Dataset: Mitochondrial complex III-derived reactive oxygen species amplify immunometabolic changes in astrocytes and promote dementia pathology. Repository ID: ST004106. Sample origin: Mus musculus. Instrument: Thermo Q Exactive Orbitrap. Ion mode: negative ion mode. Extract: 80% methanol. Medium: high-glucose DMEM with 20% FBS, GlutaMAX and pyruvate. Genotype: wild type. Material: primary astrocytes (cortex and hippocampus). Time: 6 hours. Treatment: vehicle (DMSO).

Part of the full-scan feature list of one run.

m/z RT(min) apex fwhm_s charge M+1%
148.052 6.85 1.4e6 4 - -
146.966 6.85 1.1e6 5 - -
150.067 6.85 1.1e6 5 - -
171.067 6.85 9.9e5 5 - -
133.052 6.85 9.9e5 5 - -
134.036 6.85 7.7e5 5 - -
159.067 6.85 7.7e5 5 - -
145.051 6.85 7.7e5 5 - -
120.057 6.85 7.5e5 5 - -
123.056 6.85 7.5e5 5 - -
122.036 6.85 6.7e5 5 - -
124.052 6.85 6.7e5 5 - -
82.041 6.85 6.1e5 5 - -
131.036 6.85 6.0e5 5 - -
157.052 6.85 5.9e5 5 - -
177.078 6.85 5.4e5 5 - -
173.083 6.85 4.8e5 5 - -
127.051 6.85 4.4e5 5 - -
160.062 6.85 4.4e5 5 - -
138.067 6.85 4.1e5 5 - -
202.073 6.85 4.1e5 5 - -
155.002 6.87 5.5e5 6 - -
87.009 6.89 5.6e6 12 1 3
89.024 6.89 4.6e5 6 - -
130.083 6.91 5.1e5 8 - -
130.087 6.95 7.5e7 13 1 6
131.090 6.97 5.0e6 8 1 3
132.012 6.99 1.7e6 12 1 4
218.103 7.14 8.4e6 16 1 10
155.002 7.14 6.0e5 12 - -
119.035 7.24 2.7e6 27 - -
130.082 7.30 4.6e5 13 - -
272.099 7.32 1.7e6 16 1 16
212.090 7.32 9.3e5 39 1 9
354.102 7.32 4.8e5 18 1 23
130.051 7.34 5.8e5 14 1 6
112.999 7.36 6.3e5 294 - -
155.002 7.38 6.4e5 12 - -
166.018 7.44 1.3e6 7 1 5
155.002 7.47 6.6e5 14 - -
181.072 7.47 5.1e5 15 1 8
144.066 7.47 4.7e5 13 1 7
190.018 7.51 6.8e5 18 1 7
181.050 7.61 6.8e5 15 1 10
103.040 7.65 5.5e5 16 1 5
203.082 7.70 6.1e6 15 1 12
155.002 7.70 6.5e5 5 - -
89.024 7.74 1.2e6 46 - -
148.044 7.76 8.7e6 13 1 6
290.055 7.76 7.9e5 15 - -
230.046 7.78 6.8e5 18 1 7
243.062 7.88 7.5e5 15 - -
155.002 7.90 7.2e5 11 - -
89.021 7.93 4.4e5 5 - -
231.036 7.99 2.2e6 17 - -
89.024 8.01 9.0e7 9 1 0
187.042 8.01 1.3e7 11 1 6
186.045 8.01 3.2e6 11 1 2
90.028 8.01 3.2e6 16 1 2
261.046 8.01 9.0e5 12 1 13
201.037 8.01 4.1e5 12 1 3
171.027 8.03 8.5e5 16 1 5
171.015 8.03 7.2e5 17 1 11
313.039 8.03 4.1e5 20 1 19
89.024 8.05 9.2e7 11 1 0
130.087 8.17 1.6e6 17 - -
155.002 8.19 7.2e5 14 - -
198.075 8.26 6.8e5 16 1 8
258.083 8.28 1.2e6 15 1 14
116.072 8.30 2.8e7 14 1 0
117.075 8.30 1.6e6 14 1 2
155.002 8.34 7.0e5 9 - -
114.056 8.38 3.0e6 15 1 6
256.067 8.38 4.3e5 15 1 12
151.061 8.44 8.1e5 9 - -
128.035 8.48 7.8e6 16 1 6
146.966 8.48 1.5e6 22 - -
155.002 8.61 7.5e5 16 - -
151.026 8.63 3.5e6 19 1 6
343.037 8.63 9.8e5 127 1 32
187.010 8.71 9.7e5 38 - -
155.002 8.77 8.3e5 12 - -
187.072 8.77 6.1e5 16 1 7
71.014 8.86 4.3e5 7 - -
161.045 8.90 1.1e6 7 1 7
143.035 8.90 8.4e5 8 - -
201.025 8.92 1.8e7 202 1 12
367.105 8.92 1.1e7 12 1 14
89.024 8.92 6.7e6 24 - -
222.134 8.92 4.8e6 8 1 9
366.108 8.92 3.0e6 11 - -
71.014 8.92 5.7e5 13 - -
179.056 8.94 5.9e6 17 1 8
146.046 8.94 4.2e6 10 1 5
113.024 8.94 1.5e6 17 1 6
360.130 8.94 1.4e6 11 1 16
343.187 8.94 8.1e5 8 1 18
326.109 8.94 7.6e5 7 1 14
180.066 8.96 1.5e7 16 - -
161.045 8.96 1.0e6 11 1 8
262.069 8.96 5.9e5 18 1 13
321.067 8.96 4.8e5 21 - -
131.035 8.96 4.6e5 15 1 6
215.033 8.98 9.0e6 19 1 7
242.052 8.98 2.8e6 19 1 7
124.040 8.98 4.4e5 64 - -
322.078 9.00 7.1e5 21 - -
155.002 9.02 8.6e5 13 - -
126.905 9.08 6.7e5 20 - -
189.040 9.10 8.8e5 17 1 8
124.991 9.10 8.4e5 16 1 2
89.024 9.12 4.4e6 10 - -
157.036 9.31 5.1e6 18 1 4
89.024 9.31 3.3e6 11 - -
181.072 9.35 1.3e7 15 1 7
217.048 9.35 3.1e6 14 1 7
244.067 9.35 7.4e5 14 1 7
371.136 9.35 5.8e5 10 1 15
155.002 9.41 1.0e6 24 - -
194.906 9.48 5.9e5 29 - -
155.002 9.52 1.2e6 8 - -
131.035 9.56 5.5e5 6 - -
181.029 9.58 5.9e5 14 - -
141.017 9.64 5.5e6 115 1 6
283.028 9.64 1.4e6 147 1 14
321.067 9.64 9.1e5 16 1 20
155.002 9.66 1.2e6 6 1 3
261.046 9.66 6.5e5 15 1 14
105.019 9.66 4.7e5 5 - -
116.928 9.68 1.2e6 44 - -
369.120 9.68 4.5e5 17 - -
71.014 9.70 2.8e6 11 - -
85.029 9.70 5.8e5 8 - -
242.052 9.72 5.8e6 43 - -
161.045 9.72 5.5e6 8 - -
149.045 9.72 1.7e6 7 - -
128.010 9.72 1.1e6 8 - -
458.128 9.74 1.0e6 17 1 27
398.119 9.74 9.4e5 18 1 14
101.024 9.76 5.2e6 11 - -
105.019 9.76 1.1e6 9 1 5
359.119 9.76 1.0e6 18 1 12
112.999 9.76 6.9e5 112 - -
71.014 9.78 2.8e6 9 - -
128.010 9.78 1.2e6 13 - -
131.035 9.82 2.3e6 24 - -
118.051 9.82 1.0e6 4 - -
316.116 9.84 3.6e7 13 1 11
242.080 9.84 8.3e6 13 1 8
139.984 9.84 2.0e6 11 - -
573.219 9.84 1.0e6 12 1 18
212.023 9.84 6.9e5 12 1 7
436.158 9.84 4.3e5 16 1 20
310.114 9.86 1.1e7 11 1 11
130.051 9.86 5.4e6 12 1 7
87.009 9.86 1.2e6 18 - -
302.101 9.86 9.1e5 14 1 11
292.072 9.86 7.2e5 16 - -
189.088 9.86 5.7e5 11 1 10
496.180 9.88 5.2e5 15 1 19
310.125 9.90 5.4e6 11 1 10
130.062 9.90 3.6e6 13 1 4
131.046 9.90 9.7e5 11 - -
311.109 9.90 6.2e5 11 - -
139.984 9.92 1.9e6 13 1 2
387.165 9.92 1.4e6 13 1 14
74.025 9.92 4.6e5 5 - -
136.033 9.96 7.8e5 5 - -
89.024 9.98 1.4e7 5 - -
243.055 9.98 4.1e5 43 - -
155.002 10.00 1.4e6 29 - -
72.009 10.00 9.1e5 7 - -
75.009 10.00 4.7e5 101 - -
315.093 10.02 1.4e6 12 - -
375.153 10.02 7.8e5 11 1 14
271.102 10.02 4.1e5 9 - -
135.030 10.04 3.4e7 13 1 5
260.062 10.04 7.9e5 19 - -
323.079 10.04 7.8e5 13 1 16
259.091 10.04 6.3e5 11 1 14
120.038 10.04 4.6e5 43 - -
298.114 10.06 7.6e7 15 1 12
306.100 10.06 1.0e6 14 - -
118.051 10.08 1.2e8 14 1 4
89.024 10.08 1.6e7 8 1 3
319.099 10.08 9.7e5 13 1 20
88.040 10.10 1.8e7 11 1 3
143.035 10.10 5.5e6 28 1 8
74.025 10.10 1.8e6 12 - -
200.054 10.10 1.7e6 14 1 8
87.009 10.10 1.4e6 26 - -
167.021 10.10 1.1e6 4 - -
155.059 10.10 7.1e5 16 1 6
154.062 10.12 6.7e7 15 1 7
367.105 10.12 2.0e7 38 1 13
119.035 10.12 1.1e7 40 - -
113.024 10.12 9.3e6 37 1 6
334.125 10.12 8.1e6 15 1 13
239.077 10.12 7.0e6 38 1 9
378.151 10.12 5.9e6 11 1 15
